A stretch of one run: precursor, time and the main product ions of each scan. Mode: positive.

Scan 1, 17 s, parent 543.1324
53.9550: 17
112.8956: 90
114.8932: 112
116.8910: 27
139.9148: 62
162.1439: 23
196.8778: 37
198.8765: 29
201.9638: 36
212.8522: 207
214.8507: 37
291.1511: 26
355.8500: 32
362.9978: 24
381.0802: 90
404.4989: 22
441.1564: 23
485.3035: 44
543.1329: 1000

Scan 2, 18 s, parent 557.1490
51.9948: 38
112.8960: 155
114.8933: 149
125.8319: 44
139.9155: 55
196.8777: 112
212.8524: 308
214.8504: 1000
443.2038: 51
557.1487: 931

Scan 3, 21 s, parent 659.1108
55.9869: 23
76.0214: 29
186.8287: 28
196.9523: 71
210.0885: 30
214.9627: 188
219.0171: 30
298.9836: 58
316.8327: 34
316.9941: 96
359.0051: 1000
377.0150: 150
419.0257: 244
438.2145: 31
479.0475: 320

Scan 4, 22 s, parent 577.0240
154.9416: 21
172.9522: 34
196.9523: 101
214.9630: 272
226.9630: 34
232.9737: 33
238.9632: 32
244.9739: 45
256.9738: 41
261.0280: 21
274.9831: 27
279.0377: 24
298.9841: 86
316.9943: 177
335.0012: 25
359.0055: 1000
377.0159: 106
419.0265: 189
479.0466: 338

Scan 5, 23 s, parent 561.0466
180.9742: 62
198.9854: 428
216.9962: 94
222.9852: 34
228.9957: 46
240.9964: 114
259.0067: 40
264.9973: 28
283.0066: 422
301.0170: 212
319.0253: 22
343.0278: 1000
361.0380: 41
403.0488: 108
463.0687: 164

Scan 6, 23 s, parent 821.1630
172.9525: 41
196.9522: 128
214.9630: 357
226.9629: 50
232.9734: 50
243.0182: 46
244.9734: 76
256.9723: 52
261.0287: 31
274.9800: 62
279.0380: 26
298.9843: 129
316.9936: 329
321.0495: 49
334.9981: 105
359.0053: 1000
377.0170: 103
419.0261: 281
479.0454: 790

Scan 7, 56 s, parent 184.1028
55.9351: 36
56.9653: 46
67.9124: 30
72.0242: 39
86.0966: 33
87.0444: 73
97.0405: 38
161.0121: 102
166.0937: 41
166.1227: 53
184.1028: 1000

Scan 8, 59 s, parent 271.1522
106.1258: 43
113.9149: 47
156.0119: 67
172.9528: 70
197.0446: 126
211.0593: 44
252.9166: 79
271.1518: 1000

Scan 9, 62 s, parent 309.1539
55.0461: 53
148.0737: 117
176.1350: 56
191.0791: 1000
206.1158: 168
221.2194: 76
229.0385: 128
229.9383: 74
249.1205: 721
251.1119: 992
294.8477: 60
309.1566: 760

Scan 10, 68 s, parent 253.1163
115.8717: 38
154.9426: 79
165.0921: 36
170.0998: 36
172.9531: 170
190.9624: 49
193.0833: 1000

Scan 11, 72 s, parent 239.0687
65.9863: 270
89.0597: 1000
109.0642: 300
133.0859: 571
165.0548: 389
197.0485: 347

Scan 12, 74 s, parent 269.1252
154.9413: 28
172.9528: 141
182.0578: 690
190.9628: 41
209.0897: 74
210.0527: 1000
232.8568: 25
249.0467: 27

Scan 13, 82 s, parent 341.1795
177.8098: 69
195.0993: 1000
265.8443: 71
281.1475: 335
323.1469: 74

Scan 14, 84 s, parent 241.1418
61.9127: 45
72.0517: 50
84.9596: 63
88.9545: 54
99.0436: 86
150.1940: 54
181.0850: 94
223.0944: 138
241.1411: 1000

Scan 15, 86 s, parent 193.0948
56.9654: 41
91.0540: 39
93.1255: 28
95.0493: 42
105.0698: 60
119.0857: 54
123.0445: 37
133.0650: 71
133.1010: 37
135.0803: 79
147.0437: 34
147.0805: 83
151.0755: 56
161.0597: 83
165.0546: 42
165.0911: 43
175.0756: 51
188.9249: 72
193.0967: 1000

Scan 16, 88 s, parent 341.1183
73.9699: 64
102.1276: 61
160.9926: 73
195.0998: 385
219.2418: 73
253.8848: 68
275.1209: 67
281.1455: 157
341.1207: 1000

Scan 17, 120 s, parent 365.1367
85.0397: 24
173.0970: 28
186.0348: 30
319.1174: 56
347.1682: 290
365.1360: 1000

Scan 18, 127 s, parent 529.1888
70.0656: 108
70.9575: 39
79.1071: 43
205.0475: 55
208.2489: 46
234.0866: 52
314.9571: 52
317.0851: 356
449.4966: 47
529.1892: 1000

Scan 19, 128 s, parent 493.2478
70.0656: 70
103.0142: 21
111.0418: 27
127.0372: 32
155.0683: 30
199.0939: 43
205.0462: 32
355.9407: 24
390.2103: 354
416.1891: 40
433.2161: 1000
493.2480: 599

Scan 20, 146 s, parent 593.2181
54.0544: 51
56.9774: 52
68.9336: 61
70.0656: 353
204.0759: 115
205.0476: 484
237.2936: 73
285.1306: 187
303.2796: 72
381.1175: 90
395.1344: 102
431.1680: 654
447.1844: 147
456.1111: 86
462.2051: 76
593.2241: 1000

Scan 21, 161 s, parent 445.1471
60.9788: 17
76.8768: 19
82.0804: 20
137.0604: 36
151.0389: 38
159.8571: 21
163.0396: 29
190.0074: 21
218.0555: 41
248.0652: 128
249.0746: 27
415.1380: 145
445.1502: 1000

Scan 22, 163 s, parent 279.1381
81.0701: 44
95.0858: 27
105.0700: 26
107.0491: 31
107.0852: 32
109.0649: 52
111.0806: 47
131.0493: 36
132.0571: 31
133.1016: 27
135.0799: 29
149.0233: 40
151.0387: 24
175.1118: 29
181.0499: 42
197.0595: 28
199.0754: 39
205.0649: 39
207.0647: 23
211.0756: 106
219.0809: 83
219.1007: 30
223.0755: 155
223.1122: 38
225.0921: 43
233.0964: 34
237.0915: 312
238.0990: 23
246.1037: 23
248.0786: 25
250.0997: 23
251.1073: 71
251.1436: 27
261.1281: 360
277.1223: 39
279.1401: 1000

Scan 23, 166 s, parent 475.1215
86.0966: 739
151.0388: 1000
184.7918: 695
250.0800: 759
335.2000: 773

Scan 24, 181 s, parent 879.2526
70.0656: 114
79.0463: 35
85.8873: 39
94.1049: 38
161.0965: 39
185.0420: 65
193.1134: 44
201.0375: 64
203.0529: 118
203.9279: 39
259.0796: 82
273.0603: 41
275.0752: 62
305.0842: 101
331.1002: 1000
347.0962: 263
358.0833: 40
392.0911: 46
509.1489: 229
523.5247: 45
549.6352: 40
685.0634: 58
879.2554: 84

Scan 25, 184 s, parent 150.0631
96.0523: 19
105.0334: 209
106.0366: 716
150.0628: 1000

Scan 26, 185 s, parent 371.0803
56.9653: 39
105.0337: 54
150.9841: 70
179.0014: 158
197.0121: 1000
212.9845: 74
215.0227: 371
220.0285: 30
220.9891: 32
239.0003: 96
249.0439: 33
265.0158: 120
267.0542: 415
283.0264: 228
285.0650: 152
371.0801: 360

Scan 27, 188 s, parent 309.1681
59.0497: 59
71.0495: 55
81.0702: 96
93.0700: 51
95.0493: 52
95.0856: 45
97.0649: 38
99.0441: 78
99.0805: 85
105.0698: 36
107.0856: 71
109.0651: 93
109.1013: 53
119.0858: 70
121.0648: 37
121.1014: 68
123.0807: 88
125.0600: 44
125.0961: 84
127.0755: 35
131.0858: 34
133.1012: 46
135.0809: 35
139.0753: 48
147.0805: 50
149.0962: 37
151.0391: 67
161.0964: 42
163.1122: 54
165.0910: 41
186.0620: 35
197.0128: 37
273.1852: 57
291.1575: 110
291.1956: 110
309.1678: 1000

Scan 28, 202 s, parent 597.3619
55.0837: 52
76.1040: 67
79.0545: 147
81.0337: 132
83.0494: 192
91.0545: 69
95.0493: 83
126.9937: 62
131.0850: 62
151.0744: 66
219.0974: 66
221.1990: 73
323.1544: 84
381.2239: 125
437.2501: 106
481.2767: 173
539.3179: 111
597.3607: 1000

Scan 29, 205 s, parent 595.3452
55.0548: 64
79.0547: 92
81.0338: 81
83.0493: 101
91.0542: 79
95.0493: 68
107.0856: 75
124.9379: 55
148.1872: 61
151.0747: 64
167.0706: 75
266.1172: 64
283.1497: 75
309.1145: 76
437.2469: 73
479.2593: 197
537.3070: 117
595.3455: 1000

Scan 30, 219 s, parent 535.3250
81.0702: 54
95.0495: 53
125.0954: 65
185.1540: 55
251.1254: 145
279.1570: 59
319.1875: 125
379.2094: 106
419.2029: 133
525.3802: 59
535.3196: 1000

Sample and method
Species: Homo sapiens
Mass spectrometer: Q Exactive
Preparation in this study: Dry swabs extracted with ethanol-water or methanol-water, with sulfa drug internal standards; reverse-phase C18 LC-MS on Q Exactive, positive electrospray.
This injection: clinical group: Staphylococcus aureus device infection; method: C18 reverse phase, positive ESI, Q Exactive; material: saliva swab; time: day 17; extract: methanol-water (4:1); treatment: bacteriophage therapy with antibiotics
Dataset: Bacteriophage
Accession: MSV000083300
